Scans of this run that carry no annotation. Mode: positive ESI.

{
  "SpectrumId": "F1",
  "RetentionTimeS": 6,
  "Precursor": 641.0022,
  "masses": [137.0700, 280.9906, 411.4539, 436.7841, 460.8758, 565.6937, 582.0129, 602.0262, 602.1587, 631.0186],
  "heights": [303, 289, 308, 294, 312, 317, 350, 999, 289, 360]
}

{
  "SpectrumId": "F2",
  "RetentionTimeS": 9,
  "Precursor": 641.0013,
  "masses": [209.0342, 290.7948, 290.9982, 332.9542, 364.7354, 500.9829, 540.0184, 602.0228, 603.0300, 637.9697],
  "heights": [349, 415, 377, 333, 311, 360, 448, 999, 519, 317]
}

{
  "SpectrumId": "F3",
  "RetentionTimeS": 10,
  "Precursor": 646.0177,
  "masses": [134.9695, 144.0216, 233.0384, 317.8654, 332.0697, 439.4054, 472.7988, 576.7350, 644.0109, 646.0094],
  "heights": [75, 72, 77, 65, 65, 90, 71, 104, 999, 91]
}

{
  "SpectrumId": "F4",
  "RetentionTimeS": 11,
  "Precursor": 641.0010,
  "masses": [50.9798, 357.9930, 366.9789, 390.8905, 404.7994, 576.6682, 602.0298, 602.1013, 603.0347, 604.0255],
  "heights": [250, 289, 315, 250, 259, 280, 999, 298, 530, 390]
}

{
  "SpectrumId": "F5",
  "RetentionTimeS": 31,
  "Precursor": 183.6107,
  "masses": [81.0479, 83.0625, 86.0991, 91.0562, 93.0466, 94.0510, 110.0725, 111.0746, 116.0713, 117.0760],
  "heights": [27, 148, 47, 16, 287, 25, 999, 80, 32, 20]
}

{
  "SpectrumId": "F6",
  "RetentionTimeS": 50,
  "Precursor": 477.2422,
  "masses": [154.0843, 167.0805, 188.0702, 249.0593, 250.1157, 251.1014, 253.1500, 256.1113, 264.1312, 275.1339],
  "heights": [68, 51, 72, 128, 999, 139, 319, 64, 66, 89]
}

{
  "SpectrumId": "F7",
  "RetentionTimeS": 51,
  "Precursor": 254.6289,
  "masses": [103.0542, 110.0726, 120.0816, 125.0719, 140.0708, 153.0059, 167.1165, 195.1134, 196.1129, 197.1257],
  "heights": [198, 351, 999, 154, 169, 141, 139, 524, 169, 146]
}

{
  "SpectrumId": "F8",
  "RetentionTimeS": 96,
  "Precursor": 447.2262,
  "masses": [130.0519, 130.0887, 157.1349, 166.0543, 173.1324, 183.1493, 199.1071, 203.1035, 245.0998, 263.1038],
  "heights": [198, 184, 263, 465, 165, 330, 596, 205, 182, 999]
}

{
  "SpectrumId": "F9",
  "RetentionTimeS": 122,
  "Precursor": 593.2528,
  "masses": [183.1570, 227.1118, 247.1098, 308.1649, 323.8009, 423.7010, 522.2134, 549.2243, 563.2344, 593.2525],
  "heights": [105, 96, 117, 107, 93, 118, 410, 162, 124, 999]
}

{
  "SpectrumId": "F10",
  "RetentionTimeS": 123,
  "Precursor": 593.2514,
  "masses": [108.0850, 205.0783, 241.0477, 349.0276, 350.2013, 363.1446, 379.1509, 460.2102, 522.2179, 593.2503],
  "heights": [139, 121, 127, 125, 160, 130, 144, 164, 185, 999]
}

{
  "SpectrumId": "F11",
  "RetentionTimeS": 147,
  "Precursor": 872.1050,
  "masses": [251.0822, 281.1171, 288.9164, 451.3911, 499.1602, 520.0170, 563.1857, 644.0123, 645.0143, 678.1375],
  "heights": [373, 61, 98, 60, 77, 66, 62, 999, 220, 59]
}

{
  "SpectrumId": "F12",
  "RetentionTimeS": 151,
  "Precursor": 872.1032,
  "masses": [90.9779, 251.0827, 251.1112, 269.0916, 500.8806, 548.6515, 622.0372, 644.0094, 645.0145, 818.4716],
  "heights": [42, 196, 72, 40, 41, 47, 41, 999, 185, 44]
}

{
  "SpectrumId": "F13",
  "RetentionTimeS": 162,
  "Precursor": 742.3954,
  "masses": [86.0983, 171.1127, 175.1054, 215.1389, 216.1397, 284.0612, 288.1924, 428.0084, 455.2144, 456.2176],
  "heights": [282, 997, 680, 999, 247, 215, 799, 188, 272, 228]
}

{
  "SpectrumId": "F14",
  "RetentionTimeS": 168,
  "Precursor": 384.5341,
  "masses": [110.0717, 138.0680, 155.0925, 175.0962, 207.1245, 235.1170, 249.0980, 259.1381, 266.1228, 286.1752],
  "heights": [999, 233, 388, 170, 184, 170, 201, 354, 370, 195]
}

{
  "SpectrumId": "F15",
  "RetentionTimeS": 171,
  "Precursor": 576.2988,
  "masses": [110.0719, 120.0803, 217.1186, 229.1542, 245.1261, 266.1238, 314.1669, 331.1623, 363.1748, 428.2115],
  "heights": [413, 455, 614, 357, 441, 362, 999, 328, 379, 767]
}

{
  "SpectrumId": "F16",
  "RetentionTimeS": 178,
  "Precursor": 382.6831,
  "masses": [110.0728, 155.0946, 167.0814, 181.0982, 207.1238, 208.1055, 217.1139, 235.1194, 244.1638, 266.1236],
  "heights": [999, 509, 302, 240, 284, 243, 211, 311, 321, 625]
}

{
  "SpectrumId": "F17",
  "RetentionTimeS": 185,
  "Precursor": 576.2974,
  "masses": [110.0723, 183.1500, 217.1198, 235.1183, 245.1302, 266.1261, 314.1707, 315.1687, 363.1750, 428.2112],
  "heights": [371, 285, 628, 466, 282, 616, 999, 399, 313, 536]
}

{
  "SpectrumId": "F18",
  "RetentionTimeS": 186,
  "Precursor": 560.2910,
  "masses": [85.9767, 117.8417, 140.0717, 203.1040, 216.1031, 217.1188, 231.0975, 232.1006, 310.1302, 413.3353],
  "heights": [124, 129, 199, 298, 129, 999, 187, 153, 164, 136]
}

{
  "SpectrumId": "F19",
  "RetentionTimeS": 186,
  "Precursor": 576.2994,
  "masses": [110.0728, 120.0812, 217.1192, 235.1195, 245.1286, 266.1232, 314.1694, 315.1663, 363.1768, 428.2114],
  "heights": [396, 358, 683, 465, 247, 675, 999, 250, 467, 641]
}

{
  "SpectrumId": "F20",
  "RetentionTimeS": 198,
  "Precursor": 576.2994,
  "masses": [110.0715, 155.0927, 217.1198, 226.1171, 235.1186, 266.1232, 314.1692, 331.1608, 363.1740, 428.2126],
  "heights": [298, 267, 957, 188, 411, 450, 999, 205, 443, 285]
}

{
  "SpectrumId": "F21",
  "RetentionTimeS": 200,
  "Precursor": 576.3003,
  "masses": [101.0727, 110.0730, 155.0938, 217.1198, 235.1184, 266.1234, 314.1695, 331.1618, 363.1759, 428.2128],
  "heights": [221, 224, 262, 735, 424, 455, 999, 222, 415, 330]
}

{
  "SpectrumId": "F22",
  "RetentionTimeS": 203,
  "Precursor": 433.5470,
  "masses": [110.0718, 181.0996, 193.1072, 207.1230, 217.1174, 221.1029, 285.0992, 388.1660, 388.6659, 413.1571],
  "heights": [999, 340, 364, 577, 703, 577, 695, 474, 352, 426]
}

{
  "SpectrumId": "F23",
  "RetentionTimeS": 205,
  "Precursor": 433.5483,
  "masses": [110.0725, 169.1331, 217.1182, 221.1025, 233.1313, 235.1168, 285.1027, 349.1624, 388.1664, 413.1565],
  "heights": [783, 566, 999, 564, 515, 455, 527, 389, 674, 507]
}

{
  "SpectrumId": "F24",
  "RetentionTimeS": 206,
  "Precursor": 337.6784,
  "masses": [130.0517, 136.0762, 143.1190, 147.0765, 149.0824, 227.1042, 233.1273, 244.1287, 245.1317, 261.1235],
  "heights": [636, 771, 649, 999, 314, 307, 960, 706, 395, 292]
}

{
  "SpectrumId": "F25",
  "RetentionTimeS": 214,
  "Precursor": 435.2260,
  "masses": [124.1129, 130.0324, 141.1003, 169.1332, 170.1369, 217.1162, 233.1312, 261.1218, 298.1740, 332.6507],
  "heights": [154, 153, 177, 919, 174, 189, 999, 190, 436, 157]
}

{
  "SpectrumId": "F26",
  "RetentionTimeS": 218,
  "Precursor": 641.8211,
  "masses": [217.1175, 235.1193, 269.1061, 314.1704, 315.1714, 363.1763, 380.1714, 397.1637, 429.2062, 573.3125],
  "heights": [872, 233, 474, 999, 193, 277, 165, 255, 449, 161]
}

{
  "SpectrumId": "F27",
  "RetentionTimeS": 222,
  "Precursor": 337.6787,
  "masses": [84.0459, 130.0501, 136.0760, 143.1185, 147.0769, 227.1030, 233.1286, 244.1287, 245.1310, 261.1222],
  "heights": [103, 672, 512, 765, 647, 297, 638, 999, 99, 155]
}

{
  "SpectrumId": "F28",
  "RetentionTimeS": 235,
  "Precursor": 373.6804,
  "masses": [120.0824, 129.1017, 130.0873, 147.1133, 167.0821, 185.0934, 195.0764, 217.1334, 226.1544, 244.1647],
  "heights": [260, 323, 280, 486, 941, 337, 609, 502, 325, 999]
}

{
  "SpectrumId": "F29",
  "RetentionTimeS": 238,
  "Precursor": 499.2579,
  "masses": [181.0971, 191.0814, 217.1179, 266.1245, 314.1699, 346.1509, 363.1758, 446.2132, 474.2084, 475.2116],
  "heights": [177, 302, 999, 170, 484, 506, 467, 286, 844, 224]
}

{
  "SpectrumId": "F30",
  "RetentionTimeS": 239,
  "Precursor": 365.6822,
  "masses": [86.1003, 110.0707, 116.0734, 120.0806, 129.1080, 166.0890, 222.1197, 235.1118, 251.1354, 318.1456],
  "heights": [306, 509, 282, 999, 300, 200, 398, 208, 245, 212]
}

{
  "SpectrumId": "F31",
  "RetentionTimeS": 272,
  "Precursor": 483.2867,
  "masses": [126.0545, 183.1489, 195.1134, 211.1439, 215.1390, 216.1422, 294.1791, 308.1965, 391.2312, 409.2421],
  "heights": [94, 360, 112, 258, 999, 102, 92, 188, 102, 158]
}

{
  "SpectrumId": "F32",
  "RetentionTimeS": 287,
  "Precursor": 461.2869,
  "masses": [110.0724, 120.0803, 178.1331, 199.1103, 223.1549, 229.1551, 235.0826, 251.1486, 344.1445, 372.1375],
  "heights": [999, 545, 600, 452, 659, 794, 441, 528, 689, 779]
}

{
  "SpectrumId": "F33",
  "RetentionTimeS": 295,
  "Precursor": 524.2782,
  "masses": [120.0814, 171.1493, 199.1442, 217.1326, 245.1172, 342.1797, 376.6828, 425.2087, 425.7094, 508.2380],
  "heights": [275, 999, 246, 334, 450, 219, 386, 624, 326, 299]
}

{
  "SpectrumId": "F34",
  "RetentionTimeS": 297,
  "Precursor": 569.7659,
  "masses": [136.0767, 217.1337, 394.1923, 441.2134, 441.7157, 473.2735, 525.2587, 525.7601, 526.2629, 561.2542],
  "heights": [327, 177, 194, 526, 335, 193, 999, 447, 256, 201]
}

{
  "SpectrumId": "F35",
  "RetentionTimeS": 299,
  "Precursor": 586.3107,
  "masses": [136.0759, 155.0821, 183.1503, 212.1019, 217.1328, 235.1438, 252.1339, 284.1232, 301.1496, 337.2214],
  "heights": [763, 679, 612, 628, 518, 574, 512, 531, 877, 999]
}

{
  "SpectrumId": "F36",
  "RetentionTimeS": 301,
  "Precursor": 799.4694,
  "masses": [169.1346, 197.1287, 215.1364, 226.1186, 310.2108, 344.1789, 391.1954, 392.2008, 537.3411, 587.3171],
  "heights": [146, 146, 130, 446, 216, 146, 999, 195, 174, 280]
}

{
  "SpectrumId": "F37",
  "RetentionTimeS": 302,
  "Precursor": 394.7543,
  "masses": [110.0724, 166.0610, 209.1395, 220.1084, 229.1543, 237.1333, 238.1365, 261.1331, 350.2171, 376.1958],
  "heights": [456, 698, 219, 401, 482, 999, 199, 187, 424, 240]
}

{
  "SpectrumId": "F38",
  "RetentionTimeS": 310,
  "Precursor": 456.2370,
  "masses": [119.0507, 136.0770, 137.0802, 217.1352, 229.1547, 235.1446, 292.1273, 393.1900, 405.2119, 439.1957],
  "heights": [69, 999, 61, 52, 82, 200, 107, 60, 87, 131]
}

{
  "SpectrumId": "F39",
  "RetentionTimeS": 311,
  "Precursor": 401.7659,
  "masses": [110.0729, 166.0627, 178.1367, 223.1570, 229.1562, 234.1258, 251.1524, 252.1560, 261.1359, 364.2371],
  "heights": [587, 353, 230, 391, 294, 315, 999, 186, 186, 315]
}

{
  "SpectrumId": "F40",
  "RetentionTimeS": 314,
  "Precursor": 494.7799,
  "masses": [120.0819, 136.0760, 155.0826, 171.1501, 183.1482, 199.1459, 217.1349, 229.1555, 286.1767, 383.2274],
  "heights": [370, 686, 535, 525, 487, 342, 941, 999, 303, 349]
}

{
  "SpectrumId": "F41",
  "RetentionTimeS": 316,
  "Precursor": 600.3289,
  "masses": [120.0813, 136.0768, 143.1189, 155.0828, 171.1129, 183.1502, 212.1030, 229.1564, 245.1279, 337.2256],
  "heights": [759, 708, 671, 766, 859, 916, 726, 760, 999, 732]
}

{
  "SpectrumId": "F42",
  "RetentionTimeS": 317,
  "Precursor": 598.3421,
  "masses": [136.0769, 183.1487, 217.1336, 227.1016, 232.1298, 245.1279, 329.1802, 337.2236, 344.1822, 583.3256],
  "heights": [766, 930, 804, 808, 718, 976, 693, 978, 999, 793]
}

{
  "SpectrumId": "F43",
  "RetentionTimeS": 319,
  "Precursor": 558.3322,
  "masses": [86.0987, 110.0710, 116.0714, 171.1504, 183.1478, 226.1245, 229.1541, 342.1793, 451.2429, 479.2376],
  "heights": [389, 896, 953, 999, 871, 472, 673, 510, 370, 889]
}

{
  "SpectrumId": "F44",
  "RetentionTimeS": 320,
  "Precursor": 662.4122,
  "masses": [169.1331, 183.1486, 185.1655, 197.1275, 211.1440, 213.1590, 229.1539, 244.1286, 245.1155, 476.2567],
  "heights": [403, 178, 254, 177, 170, 258, 999, 164, 166, 179]
}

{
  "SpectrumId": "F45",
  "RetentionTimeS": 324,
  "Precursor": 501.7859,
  "masses": [110.0710, 116.0701, 120.0798, 136.0777, 183.1493, 185.1633, 211.1427, 223.1605, 229.1535, 251.1481],
  "heights": [321, 298, 307, 512, 450, 390, 487, 247, 999, 305]
}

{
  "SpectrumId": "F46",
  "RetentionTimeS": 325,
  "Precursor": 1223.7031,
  "masses": [344.1832, 395.2582, 583.3260, 880.5233, 881.5327, 882.5338, 926.4973, 927.5004, 928.4996, 1223.7043],
  "heights": [563, 359, 482, 746, 420, 417, 936, 805, 296, 999]
}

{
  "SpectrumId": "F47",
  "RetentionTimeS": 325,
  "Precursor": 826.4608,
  "masses": [197.1284, 199.1078, 227.1022, 230.1136, 296.1964, 331.1612, 344.1804, 455.2632, 583.3239, 725.4194],
  "heights": [227, 285, 341, 353, 268, 195, 999, 195, 430, 322]
}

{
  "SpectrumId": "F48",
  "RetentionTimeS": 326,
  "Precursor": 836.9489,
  "masses": [169.1344, 197.1271, 199.1081, 227.1018, 230.1132, 296.1962, 331.1595, 344.1812, 397.2456, 725.4182],
  "heights": [230, 226, 239, 334, 960, 302, 417, 999, 204, 228]
}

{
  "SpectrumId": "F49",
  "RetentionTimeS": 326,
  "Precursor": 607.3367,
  "masses": [120.0811, 136.0752, 155.0833, 183.1489, 212.1019, 235.1426, 245.1270, 337.2251, 343.1969, 365.2152],
  "heights": [490, 646, 578, 999, 621, 535, 577, 581, 601, 670]
}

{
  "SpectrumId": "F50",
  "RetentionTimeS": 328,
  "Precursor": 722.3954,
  "masses": [169.1331, 171.1133, 197.1289, 199.1081, 227.1022, 244.1288, 281.2222, 298.1754, 344.1802, 397.2430],
  "heights": [421, 463, 605, 781, 505, 880, 555, 999, 774, 761]
}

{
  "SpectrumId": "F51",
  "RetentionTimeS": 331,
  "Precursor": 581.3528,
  "masses": [110.0721, 136.0766, 211.1414, 229.1543, 230.1550, 235.1434, 263.1399, 348.2007, 360.1895, 392.2277],
  "heights": [276, 695, 386, 999, 266, 411, 257, 224, 306, 220]
}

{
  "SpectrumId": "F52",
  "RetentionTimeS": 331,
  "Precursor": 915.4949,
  "masses": [229.1543, 245.1282, 261.1580, 286.1752, 289.1539, 383.2277, 384.2282, 386.2067, 533.2747, 627.3481],
  "heights": [253, 115, 212, 196, 391, 999, 137, 130, 121, 221]
}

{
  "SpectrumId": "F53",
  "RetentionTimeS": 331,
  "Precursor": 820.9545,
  "masses": [200.1394, 229.1552, 230.1123, 244.1301, 263.1396, 360.1908, 361.1943, 707.3920, 707.8913, 793.4303],
  "heights": [333, 309, 151, 143, 339, 999, 224, 390, 231, 159]
}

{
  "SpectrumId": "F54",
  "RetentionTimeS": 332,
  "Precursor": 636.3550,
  "masses": [120.0802, 166.0852, 171.1493, 183.1484, 199.1076, 217.1336, 227.1018, 229.1547, 455.2630, 583.3211],
  "heights": [999, 762, 646, 405, 422, 559, 531, 617, 480, 881]
}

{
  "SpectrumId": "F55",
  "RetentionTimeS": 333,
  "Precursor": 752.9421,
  "masses": [211.1448, 229.1545, 230.1123, 263.1379, 264.1404, 311.1958, 360.1905, 361.1937, 424.2774, 751.4332],
  "heights": [86, 137, 89, 454, 168, 132, 999, 189, 131, 96]
}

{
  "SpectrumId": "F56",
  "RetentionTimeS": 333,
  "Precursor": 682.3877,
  "masses": [169.1327, 197.1282, 226.1209, 229.1523, 263.1380, 340.1601, 360.1915, 361.1917, 453.2439, 638.3486],
  "heights": [216, 233, 225, 253, 817, 298, 999, 164, 251, 181]
}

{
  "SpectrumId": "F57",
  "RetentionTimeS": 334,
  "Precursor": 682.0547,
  "masses": [197.1295, 226.1193, 227.1008, 229.1547, 263.1382, 264.1431, 340.1595, 360.1896, 361.1935, 453.2468],
  "heights": [396, 204, 204, 400, 667, 247, 311, 999, 327, 226]
}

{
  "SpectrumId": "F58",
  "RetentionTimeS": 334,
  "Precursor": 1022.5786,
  "masses": [195.1100, 263.1386, 264.1398, 340.1615, 360.1911, 361.1915, 453.2476, 459.2570, 522.2693, 653.3599],
  "heights": [61, 199, 68, 65, 999, 190, 63, 70, 59, 98]
}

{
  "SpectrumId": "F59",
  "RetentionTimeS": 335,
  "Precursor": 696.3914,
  "masses": [120.0810, 200.1389, 217.1331, 245.1131, 246.1169, 342.1803, 427.2675, 455.2631, 583.3233, 638.3499],
  "heights": [132, 586, 124, 999, 117, 196, 124, 195, 268, 129]
}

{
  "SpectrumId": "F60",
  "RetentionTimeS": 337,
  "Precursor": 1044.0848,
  "masses": [245.1130, 246.1158, 342.1798, 355.1620, 583.3228, 584.3265, 827.4282, 828.4306, 829.4360, 1032.6050],
  "heights": [999, 123, 136, 79, 302, 100, 318, 158, 73, 67]
}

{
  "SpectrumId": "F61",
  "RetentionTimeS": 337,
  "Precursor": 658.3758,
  "masses": [120.0825, 183.1493, 195.1120, 197.1268, 217.1339, 245.1134, 314.1862, 342.1813, 455.2653, 583.3277],
  "heights": [191, 156, 183, 165, 285, 999, 157, 355, 209, 263]
}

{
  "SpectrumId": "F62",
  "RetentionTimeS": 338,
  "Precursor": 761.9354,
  "masses": [211.1453, 226.1203, 227.1041, 229.1553, 244.1291, 245.1309, 263.1369, 286.1731, 360.1896, 383.2278],
  "heights": [136, 131, 125, 285, 999, 203, 143, 149, 126, 165]
}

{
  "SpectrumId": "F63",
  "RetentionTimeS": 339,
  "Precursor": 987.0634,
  "masses": [211.1445, 245.1133, 246.1136, 342.1799, 355.1613, 455.2620, 583.3237, 584.3292, 827.4230, 828.4334],
  "heights": [72, 999, 95, 99, 81, 142, 226, 83, 217, 160]
}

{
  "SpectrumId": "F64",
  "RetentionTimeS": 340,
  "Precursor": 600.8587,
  "masses": [110.0731, 127.0863, 155.0815, 183.1478, 211.1439, 223.1565, 229.1551, 230.1577, 348.2019, 392.2307],
  "heights": [132, 298, 203, 179, 123, 130, 999, 215, 194, 150]
}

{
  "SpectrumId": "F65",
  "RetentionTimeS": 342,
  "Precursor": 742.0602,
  "masses": [155.1179, 183.1131, 183.1501, 195.1112, 200.1389, 201.1420, 211.1441, 228.1343, 474.7390, 666.3517],
  "heights": [172, 156, 196, 119, 999, 164, 114, 186, 113, 193]
}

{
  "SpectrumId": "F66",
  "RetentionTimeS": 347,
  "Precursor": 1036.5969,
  "masses": [199.1069, 227.1021, 229.1195, 342.1810, 344.1813, 345.1822, 455.2630, 583.3240, 926.4984, 927.5002],
  "heights": [105, 239, 99, 89, 999, 167, 87, 261, 237, 78]
}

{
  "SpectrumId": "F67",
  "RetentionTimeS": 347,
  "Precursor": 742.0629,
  "masses": [183.1132, 183.1468, 197.1291, 200.1391, 228.1325, 229.1559, 244.1290, 474.7433, 475.2406, 482.7198],
  "heights": [639, 472, 297, 999, 378, 650, 287, 295, 348, 276]
}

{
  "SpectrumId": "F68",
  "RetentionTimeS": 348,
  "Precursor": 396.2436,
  "masses": [133.9692, 185.1060, 186.1122, 188.1381, 195.0959, 212.1167, 325.1403, 325.1978, 353.1950, 354.1993],
  "heights": [110, 171, 140, 105, 110, 999, 136, 322, 331, 137]
}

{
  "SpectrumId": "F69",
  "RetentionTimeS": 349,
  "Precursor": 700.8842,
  "masses": [127.0876, 155.0812, 183.1491, 211.1454, 217.1314, 229.1548, 245.1268, 286.1754, 310.2125, 383.2276],
  "heights": [231, 481, 353, 346, 224, 999, 253, 337, 197, 802]
}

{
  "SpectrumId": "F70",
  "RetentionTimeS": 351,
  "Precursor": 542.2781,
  "masses": [120.0807, 136.0764, 155.0808, 183.1504, 187.1061, 213.0877, 217.1334, 245.1277, 284.1605, 312.1540],
  "heights": [427, 750, 584, 472, 511, 999, 412, 696, 472, 704]
}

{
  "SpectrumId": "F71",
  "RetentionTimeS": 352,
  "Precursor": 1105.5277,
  "masses": [148.9343, 344.1814, 345.1879, 583.3279, 584.3409, 638.3456, 1032.6194, 1084.5513, 1085.5504, 1105.5286],
  "heights": [94, 264, 105, 118, 84, 101, 83, 227, 94, 999]
}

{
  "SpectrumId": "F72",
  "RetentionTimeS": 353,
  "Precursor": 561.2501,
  "masses": [140.1464, 204.1385, 205.1391, 229.1538, 303.2066, 304.2085, 394.1960, 441.2117, 441.7147, 561.2519],
  "heights": [398, 645, 247, 595, 999, 278, 253, 336, 313, 211]
}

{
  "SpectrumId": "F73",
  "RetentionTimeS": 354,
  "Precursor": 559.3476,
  "masses": [140.1426, 204.1364, 205.1451, 229.1544, 230.1556, 303.2051, 304.2068, 441.2188, 468.7146, 525.2538],
  "heights": [293, 696, 312, 256, 224, 999, 418, 230, 215, 200]
}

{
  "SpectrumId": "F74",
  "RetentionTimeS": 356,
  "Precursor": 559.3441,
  "masses": [140.1427, 204.1391, 229.1531, 230.1562, 303.2049, 303.2386, 304.2072, 331.2054, 360.1837, 394.1913],
  "heights": [298, 799, 268, 257, 999, 170, 228, 167, 171, 162]
}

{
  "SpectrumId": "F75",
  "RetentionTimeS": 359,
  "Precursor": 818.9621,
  "masses": [199.1062, 211.1426, 227.1011, 229.1172, 310.2133, 344.1814, 409.2773, 583.3259, 584.3227, 710.4232],
  "heights": [449, 410, 585, 339, 265, 999, 242, 320, 216, 313]
}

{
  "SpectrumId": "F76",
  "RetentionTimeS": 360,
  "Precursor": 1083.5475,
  "masses": [312.1700, 337.2210, 365.2190, 609.3298, 676.3509, 719.3395, 827.4190, 839.4402, 1055.5712, 1083.5476],
  "heights": [163, 383, 483, 237, 191, 197, 168, 315, 191, 999]
}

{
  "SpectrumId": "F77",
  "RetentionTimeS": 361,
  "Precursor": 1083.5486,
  "masses": [183.1506, 227.0993, 312.1569, 365.2171, 366.2251, 577.3000, 609.3432, 677.3618, 719.3422, 1083.5513],
  "heights": [145, 138, 169, 167, 156, 176, 236, 184, 176, 999]
}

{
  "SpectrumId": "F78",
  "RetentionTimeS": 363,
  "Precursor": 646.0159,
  "masses": [213.1230, 229.1550, 230.1580, 255.1143, 257.1495, 340.1835, 341.1885, 360.1887, 388.1870, 644.0099],
  "heights": [139, 999, 189, 132, 261, 408, 218, 103, 251, 389]
}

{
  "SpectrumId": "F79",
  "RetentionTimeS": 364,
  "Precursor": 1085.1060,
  "masses": [227.1027, 342.1861, 344.1808, 345.1832, 409.2409, 583.3221, 638.3486, 926.4927, 927.4956, 1032.6058],
  "heights": [338, 160, 999, 279, 200, 353, 268, 314, 262, 220]
}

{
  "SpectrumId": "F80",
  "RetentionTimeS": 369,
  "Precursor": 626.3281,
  "masses": [183.1497, 211.1457, 229.1551, 273.1330, 301.1303, 413.9738, 541.0125, 622.0302, 623.0314, 624.0337],
  "heights": [99, 91, 79, 170, 100, 63, 173, 92, 999, 338]
}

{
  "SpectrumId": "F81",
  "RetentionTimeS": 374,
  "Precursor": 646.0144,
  "masses": [183.1466, 212.1212, 215.1400, 223.1350, 312.0484, 360.1907, 470.9902, 513.2944, 644.0106, 644.1117],
  "heights": [209, 108, 151, 106, 132, 146, 109, 111, 999, 212]
}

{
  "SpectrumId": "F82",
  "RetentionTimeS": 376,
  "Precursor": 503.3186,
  "masses": [117.0920, 173.0951, 183.1573, 234.0625, 245.1734, 258.2674, 342.9676, 354.8757, 369.9863, 503.3191],
  "heights": [125, 146, 131, 139, 125, 139, 125, 125, 131, 999]
}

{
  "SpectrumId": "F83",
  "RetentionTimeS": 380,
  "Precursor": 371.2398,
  "masses": [185.9494, 229.9809, 297.9900, 302.9366, 320.1453, 323.0400, 328.9874, 329.1942, 331.2170, 371.2388],
  "heights": [116, 134, 119, 113, 132, 113, 113, 155, 132, 999]
}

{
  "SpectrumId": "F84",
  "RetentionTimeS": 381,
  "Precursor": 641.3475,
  "masses": [199.1052, 217.1312, 227.1037, 229.1212, 257.1313, 310.1901, 344.1812, 455.2594, 583.3228, 602.0256],
  "heights": [846, 523, 999, 851, 740, 735, 624, 597, 735, 677]
}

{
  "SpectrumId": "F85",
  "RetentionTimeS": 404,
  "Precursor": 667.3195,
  "masses": [176.0630, 263.9690, 264.1136, 265.1106, 292.1065, 293.1101, 395.9655, 573.3653, 607.7968, 622.0289],
  "heights": [83, 83, 999, 199, 979, 233, 82, 81, 92, 82]
}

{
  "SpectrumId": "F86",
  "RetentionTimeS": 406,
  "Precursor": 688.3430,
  "masses": [116.0696, 183.1488, 211.1433, 268.0704, 326.2083, 335.1488, 336.1548, 363.1445, 364.1462, 460.2026],
  "heights": [148, 999, 454, 366, 269, 746, 189, 448, 210, 166]
}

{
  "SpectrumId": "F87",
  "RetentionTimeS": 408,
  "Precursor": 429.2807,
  "masses": [91.0547, 105.0745, 107.0851, 111.0438, 119.0868, 133.0656, 135.0798, 244.8902, 387.2326, 429.2806],
  "heights": [106, 98, 201, 107, 333, 297, 383, 97, 128, 999]
}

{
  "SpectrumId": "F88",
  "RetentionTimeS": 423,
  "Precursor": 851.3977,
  "masses": [123.9460, 138.0821, 309.9902, 436.0288, 437.1930, 437.2745, 438.1956, 439.1950, 491.0532, 644.0123],
  "heights": [63, 62, 72, 68, 999, 65, 230, 157, 65, 84]
}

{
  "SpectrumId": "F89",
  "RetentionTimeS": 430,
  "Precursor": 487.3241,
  "masses": [136.9515, 174.1375, 181.1259, 282.9236, 310.0919, 361.2250, 385.1153, 394.8745, 445.2749, 487.3236],
  "heights": [104, 123, 106, 111, 108, 104, 115, 111, 104, 999]
}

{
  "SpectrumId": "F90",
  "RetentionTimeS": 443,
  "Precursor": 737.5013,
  "masses": [57.0116, 136.9213, 177.1171, 199.1805, 288.2618, 369.0652, 423.0105, 624.9620, 735.5093, 737.5021],
  "heights": [70, 70, 64, 68, 68, 62, 62, 63, 68, 999]
}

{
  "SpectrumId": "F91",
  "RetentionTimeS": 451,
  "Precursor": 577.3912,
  "masses": [84.0031, 110.0741, 203.1474, 221.7800, 242.2835, 246.9602, 371.1626, 371.4101, 413.0164, 577.3907],
  "heights": [62, 55, 69, 49, 222, 56, 85, 50, 51, 999]
}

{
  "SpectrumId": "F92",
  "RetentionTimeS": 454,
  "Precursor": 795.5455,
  "masses": [96.9254, 137.0725, 144.0672, 150.9280, 151.0355, 216.0303, 402.0691, 530.7164, 681.1291, 795.5428],
  "heights": [64, 62, 55, 57, 68, 54, 59, 57, 66, 999]
}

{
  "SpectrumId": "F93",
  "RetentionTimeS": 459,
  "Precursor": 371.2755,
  "masses": [123.1197, 124.0988, 128.9236, 163.1523, 165.1080, 283.2631, 319.1112, 337.0772, 351.0962, 371.2746],
  "heights": [107, 98, 102, 104, 112, 197, 110, 98, 115, 999]
}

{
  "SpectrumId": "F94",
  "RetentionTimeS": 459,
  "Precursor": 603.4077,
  "masses": [80.9487, 89.0225, 98.9200, 153.0528, 210.1225, 239.1138, 259.0828, 373.8431, 487.1056, 603.4045],
  "heights": [120, 76, 119, 95, 79, 106, 98, 86, 81, 999]
}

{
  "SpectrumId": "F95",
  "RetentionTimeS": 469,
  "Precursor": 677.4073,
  "masses": [80.9505, 87.0436, 156.8909, 239.1261, 274.2278, 301.1747, 371.1690, 631.4011, 632.4103, 677.4089],
  "heights": [114, 101, 126, 100, 94, 100, 167, 111, 95, 999]
}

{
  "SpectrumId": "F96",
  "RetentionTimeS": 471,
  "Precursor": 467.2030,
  "masses": [198.9647, 199.9623, 216.9778, 224.9463, 242.9534, 311.0862, 312.0891, 355.0773, 356.0856, 467.2037],
  "heights": [908, 195, 137, 148, 557, 620, 126, 763, 136, 999]
}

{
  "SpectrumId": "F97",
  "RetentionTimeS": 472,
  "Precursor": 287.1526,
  "masses": [124.0869, 137.0305, 149.0751, 165.1166, 167.0780, 180.0809, 181.0832, 195.0915, 198.1139, 285.1313],
  "heights": [53, 32, 32, 40, 73, 999, 208, 33, 107, 33]
}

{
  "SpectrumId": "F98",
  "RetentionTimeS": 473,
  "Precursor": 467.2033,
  "masses": [198.9658, 199.9678, 242.9535, 243.9561, 311.0899, 312.0908, 355.0783, 356.0766, 465.2374, 467.2034],
  "heights": [935, 108, 639, 94, 587, 104, 810, 119, 135, 999]
}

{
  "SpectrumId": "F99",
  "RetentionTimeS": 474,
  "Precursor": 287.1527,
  "masses": [95.0886, 124.0882, 133.0688, 180.0818, 181.0845, 195.0950, 197.1031, 198.1147, 211.0657, 270.1086],
  "heights": [52, 48, 70, 999, 206, 106, 67, 159, 60, 49]
}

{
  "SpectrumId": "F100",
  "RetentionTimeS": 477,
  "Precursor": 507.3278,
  "masses": [80.9522, 98.0500, 107.9715, 166.9470, 171.0640, 202.7707, 205.1241, 229.1555, 406.3533, 507.3276],
  "heights": [40, 36, 30, 31, 32, 27, 32, 35, 29, 999]
}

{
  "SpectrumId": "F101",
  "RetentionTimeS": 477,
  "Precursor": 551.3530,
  "masses": [120.9872, 155.0685, 171.0603, 188.0700, 188.1082, 199.0906, 206.0504, 366.8118, 549.2252, 551.3549],
  "heights": [66, 79, 102, 59, 66, 103, 59, 59, 62, 999]
}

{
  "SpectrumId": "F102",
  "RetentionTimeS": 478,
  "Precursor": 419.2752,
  "masses": [108.0500, 138.9173, 169.0883, 176.0710, 257.1027, 293.1312, 333.1595, 359.1539, 381.1730, 419.2771],
  "heights": [104, 110, 90, 89, 95, 124, 132, 92, 100, 999]
}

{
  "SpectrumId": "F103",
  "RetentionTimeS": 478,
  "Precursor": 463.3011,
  "masses": [91.0539, 132.9955, 173.0689, 199.0952, 223.1647, 237.1412, 312.0167, 343.1812, 345.2364, 463.3014],
  "heights": [76, 81, 75, 122, 69, 70, 69, 72, 69, 999]
}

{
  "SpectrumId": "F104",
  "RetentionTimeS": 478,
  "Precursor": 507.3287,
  "masses": [95.1002, 164.9266, 167.0215, 193.0975, 216.9193, 251.9870, 305.9368, 310.3615, 350.9955, 507.3279],
  "heights": [116, 86, 78, 92, 83, 100, 74, 81, 74, 999]
}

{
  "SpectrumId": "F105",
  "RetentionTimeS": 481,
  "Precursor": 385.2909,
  "masses": [80.9487, 140.9632, 164.9520, 213.0168, 235.0552, 242.0399, 297.1005, 324.3249, 383.2687, 385.2908],
  "heights": [79, 101, 81, 78, 81, 81, 91, 84, 109, 999]
}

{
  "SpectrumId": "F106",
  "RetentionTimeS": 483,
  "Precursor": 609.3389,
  "masses": [113.0280, 176.0610, 235.1099, 280.1153, 397.4187, 413.2508, 426.2835, 606.2836, 607.4246, 609.3387],
  "heights": [23, 17, 16, 18, 18, 19, 19, 17, 24, 999]
}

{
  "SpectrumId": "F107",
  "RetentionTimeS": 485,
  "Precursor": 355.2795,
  "masses": [89.0393, 95.0905, 110.1074, 111.0669, 115.0553, 171.1025, 176.0683, 196.1285, 311.2166, 355.2813],
  "heights": [60, 67, 70, 105, 61, 69, 58, 75, 57, 999]
}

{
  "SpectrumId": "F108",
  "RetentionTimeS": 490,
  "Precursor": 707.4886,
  "masses": [80.9505, 96.0779, 166.0851, 260.8135, 392.1737, 406.0889, 466.2737, 533.1554, 597.9377, 707.4912],
  "heights": [104, 116, 120, 85, 98, 97, 92, 87, 95, 999]
}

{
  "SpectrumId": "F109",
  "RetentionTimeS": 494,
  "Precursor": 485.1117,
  "masses": [80.9487, 89.0633, 133.0862, 180.1031, 225.0636, 231.1247, 300.0566, 301.0572, 471.2574, 485.1086],
  "heights": [366, 223, 304, 192, 244, 176, 174, 236, 176, 999]
}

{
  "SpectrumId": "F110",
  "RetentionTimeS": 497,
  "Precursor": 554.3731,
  "masses": [117.0912, 133.0849, 202.1428, 214.0684, 313.2000, 371.2379, 438.2152, 447.2975, 546.4105, 554.3666],
  "heights": [86, 86, 68, 69, 74, 60, 66, 72, 90, 999]
}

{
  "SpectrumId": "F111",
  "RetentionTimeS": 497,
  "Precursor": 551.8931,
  "masses": [107.9653, 115.0724, 117.0922, 165.9161, 176.1001, 201.1097, 273.1655, 313.1943, 384.6904, 448.2636],
  "heights": [999, 561, 545, 702, 595, 611, 503, 512, 545, 528]
}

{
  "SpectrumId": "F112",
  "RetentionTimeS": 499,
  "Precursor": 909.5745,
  "masses": [87.0458, 87.0622, 88.0480, 133.0918, 380.9332, 396.1794, 795.4730, 820.8748, 906.6312, 909.5742],
  "heights": [31, 40, 29, 28, 28, 29, 28, 27, 30, 999]
}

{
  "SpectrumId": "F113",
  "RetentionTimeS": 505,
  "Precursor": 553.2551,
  "masses": [83.1037, 120.0888, 129.1585, 133.0867, 177.1137, 301.0127, 327.2124, 419.1860, 420.1818, 553.2554],
  "heights": [33, 52, 41, 44, 38, 33, 50, 107, 57, 999]
}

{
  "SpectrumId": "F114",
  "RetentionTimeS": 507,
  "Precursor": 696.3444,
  "masses": [337.0302, 393.0898, 525.1783, 526.1825, 581.2402, 582.2431, 637.3020, 638.3030, 639.3242, 659.2863],
  "heights": [294, 296, 340, 175, 999, 524, 666, 418, 177, 988]
}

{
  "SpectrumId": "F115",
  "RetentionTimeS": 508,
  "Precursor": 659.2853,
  "masses": [86.0984, 136.0665, 158.9818, 159.0720, 217.1360, 391.1720, 526.1744, 583.2462, 656.4431, 659.2861],
  "heights": [31, 29, 34, 29, 34, 43, 40, 44, 46, 999]
}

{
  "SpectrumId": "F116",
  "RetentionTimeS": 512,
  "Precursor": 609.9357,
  "masses": [115.0745, 117.0925, 133.0848, 175.1330, 233.1790, 283.1275, 389.2441, 505.3271, 524.8248, 603.4323],
  "heights": [771, 999, 585, 671, 978, 628, 614, 792, 892, 621]
}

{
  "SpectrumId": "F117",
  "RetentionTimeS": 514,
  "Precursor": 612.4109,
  "masses": [117.0948, 175.1252, 298.7987, 299.3036, 311.3129, 389.2594, 447.2899, 609.3370, 610.3497, 612.4122],
  "heights": [133, 157, 131, 191, 158, 164, 223, 252, 193, 999]
}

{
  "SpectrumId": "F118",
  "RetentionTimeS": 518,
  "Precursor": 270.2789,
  "masses": [82.9497, 100.0760, 105.0787, 115.0575, 148.0919, 227.2577, 230.1385, 242.2501, 253.1465, 270.2781],
  "heights": [103, 139, 92, 113, 114, 106, 173, 117, 96, 999]
}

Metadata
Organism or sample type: Staphylococcus aureus
Mass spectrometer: maxis
Preparation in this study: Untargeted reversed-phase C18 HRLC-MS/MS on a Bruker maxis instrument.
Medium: CA-MHB
Data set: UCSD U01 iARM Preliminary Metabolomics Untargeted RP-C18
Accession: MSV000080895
